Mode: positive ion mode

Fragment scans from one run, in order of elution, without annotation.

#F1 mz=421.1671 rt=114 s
strong (>30%): 421.1673
medium (5-30%): 69.9060 70.0655 84.0808 86.0964 91.8893 102.0552 120.0810 129.1023 146.0461 201.1240 238.2847 254.7392 391.6632
weak (<5%): 52.9966

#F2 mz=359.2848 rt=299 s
strong (>30%): 81.0701 95.0856 96.0889 107.0856 109.1013 121.1013 133.1015 135.1171 136.1205 147.1171 149.1325 161.1327 216.1830 248.1726 359.2854
medium (5-30%): 93.0699 119.0858 148.1203 150.1358 162.1360 163.1483 164.1513 190.1674 215.1791 222.1571 262.1885 322.2609 340.2707

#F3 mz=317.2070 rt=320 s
strong (>30%): 317.2066
medium (5-30%): 55.0546 57.0704 64.9121 67.0546 69.0703 81.0700 90.9767 91.8895 95.0857 101.0599 107.0857 109.1014 117.9520 121.1012 123.0807 123.1177 135.1173 148.9373 207.1150
weak (<5%): 52.0057

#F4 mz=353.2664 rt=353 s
strong (>30%): 353.2662
medium (5-30%): 67.0547 69.0703 74.0967 81.0701 89.0598 90.9767 92.8578 95.0857 109.1015 109.1300 123.0809 123.1173 135.1173 246.2873 254.9538 334.3101

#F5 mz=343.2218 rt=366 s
strong (>30%): 343.2220
weak (<5%): 55.0547 57.0704 67.0546 69.0702 71.0858 81.0700 83.0856 85.1011 89.0597 95.0855 97.0648 97.1012 105.0336 106.0864 107.0858 109.1013 121.1014 123.1168 133.0859 133.1015 137.1327 149.1328 161.1325 163.0753 167.1427 245.2263 263.2368

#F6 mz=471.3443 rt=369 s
strong (>30%): 471.3447
medium (5-30%): 64.9778 89.0599 98.9844 200.9531 321.2769 343.2224 345.2387 405.1935
weak (<5%): 56.0777 80.9483 102.0685 107.0857 149.0134 163.1483 237.1508 284.7786 312.3246 371.1159 465.1790

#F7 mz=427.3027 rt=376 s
strong (>30%): 427.3028
medium (5-30%): 69.0702 88.0737 95.0857 98.0763 109.1014 139.0827 165.0912 194.1849 267.1758 321.0337 343.2234
weak (<5%): 55.0128 79.0229

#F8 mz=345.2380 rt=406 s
strong (>30%): 345.2380
medium (5-30%): 57.0705 69.0702 89.0598 90.9767 95.0857 97.0650 99.0806 105.0900 111.0808 121.1016 151.0972 184.8900 262.0616 300.7325 337.1517

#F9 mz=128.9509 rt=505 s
strong (>30%): 87.0041 113.9638
medium (5-30%): 77.9989 86.0064 88.9526 96.0093
weak (<5%): 84.0445 111.9684 112.9668

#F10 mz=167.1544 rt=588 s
strong (>30%): 84.9598
medium (5-30%): 102.9703 120.9810 167.1544
weak (<5%): 125.9864 143.9971
